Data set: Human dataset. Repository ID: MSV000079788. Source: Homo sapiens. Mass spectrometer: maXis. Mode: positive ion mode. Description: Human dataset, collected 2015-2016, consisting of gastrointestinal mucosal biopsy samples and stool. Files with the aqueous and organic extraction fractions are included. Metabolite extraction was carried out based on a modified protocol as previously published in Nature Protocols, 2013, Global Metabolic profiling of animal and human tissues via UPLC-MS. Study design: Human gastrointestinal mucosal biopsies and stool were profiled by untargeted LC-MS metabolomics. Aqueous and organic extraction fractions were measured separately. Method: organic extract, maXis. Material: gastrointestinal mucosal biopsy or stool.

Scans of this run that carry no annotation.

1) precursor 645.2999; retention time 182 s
BEGIN PEAKS
173.1020=0.30
200.0730=0.23
201.0928=0.28
212.0718=0.68
244.1280=1.00
284.1537=0.19
296.1532=0.27
299.1256=0.20
325.1353=0.21
357.1935=0.22
END PEAKS

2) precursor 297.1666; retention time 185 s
BEGIN PEAKS
133.0660=0.19
140.9972=0.14
179.9968=0.22
198.0060=0.15
207.9904=0.57
208.9916=0.13
226.0010=0.34
237.9996=1.00
239.0011=0.18
239.9979=0.25
END PEAKS

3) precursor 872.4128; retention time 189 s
BEGIN PEAKS
127.0861=0.29
143.1183=0.35
175.0889=0.42
175.1185=0.26
203.0839=0.64
260.1046=1.00
345.1939=0.55
373.1890=0.32
451.2251=0.28
793.3842=0.35
END PEAKS

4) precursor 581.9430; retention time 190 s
BEGIN PEAKS
120.0816=0.29
127.0854=0.18
175.0910=0.19
175.1169=0.21
184.0731=1.00
185.0737=0.17
189.0643=0.13
203.0828=0.19
244.1661=0.18
291.0819=0.17
END PEAKS

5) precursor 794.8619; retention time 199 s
BEGIN PEAKS
120.0818=0.55
148.0589=0.23
202.0779=0.25
260.1061=0.43
295.1277=1.00
296.1354=0.55
345.1971=0.27
373.1908=0.25
504.2232=0.23
729.9348=0.32
END PEAKS

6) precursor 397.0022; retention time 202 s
BEGIN PEAKS
115.9612=0.14
169.0633=0.46
204.0312=1.00
205.0385=0.17
206.0313=0.15
220.0249=0.61
221.0404=0.14
222.0282=0.13
267.9908=0.13
373.9605=0.15
END PEAKS

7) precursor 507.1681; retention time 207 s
BEGIN PEAKS
133.0644=0.71
189.0208=0.61
207.0310=0.74
225.0428=0.92
243.0532=1.00
244.0570=0.15
261.0606=0.13
282.0681=0.14
357.0956=0.20
375.1088=0.35
END PEAKS

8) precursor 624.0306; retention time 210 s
BEGIN PEAKS
455.9862=0.03
477.9875=0.06
540.0055=0.13
558.0149=0.04
622.0290=1.00
END PEAKS

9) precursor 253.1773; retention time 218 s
BEGIN PEAKS
115.9570=0.08
133.0703=0.11
133.9677=0.08
134.1012=0.08
135.0443=0.08
178.1011=0.08
192.1490=0.08
211.1172=0.08
215.0110=0.08
253.1756=1.00
END PEAKS

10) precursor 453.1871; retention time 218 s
BEGIN PEAKS
120.0762=0.32
209.0515=0.23
237.1445=0.51
255.1400=0.18
258.0887=0.22
293.1848=0.18
322.0332=0.19
326.1987=0.18
403.2170=0.18
453.1854=1.00
END PEAKS

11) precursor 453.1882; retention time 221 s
BEGIN PEAKS
137.0963=0.11
176.0379=0.13
186.1402=0.09
254.9780=0.10
289.1323=0.09
303.1227=0.09
356.9100=0.09
370.2091=0.12
451.2567=0.10
453.1859=1.00
END PEAKS

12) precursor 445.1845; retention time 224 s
BEGIN PEAKS
107.0848=0.23
119.0857=1.00
120.0880=0.23
131.0517=0.21
133.0641=0.28
135.0780=0.33
149.0594=0.44
150.0615=0.20
163.0381=0.24
165.0544=0.27
END PEAKS
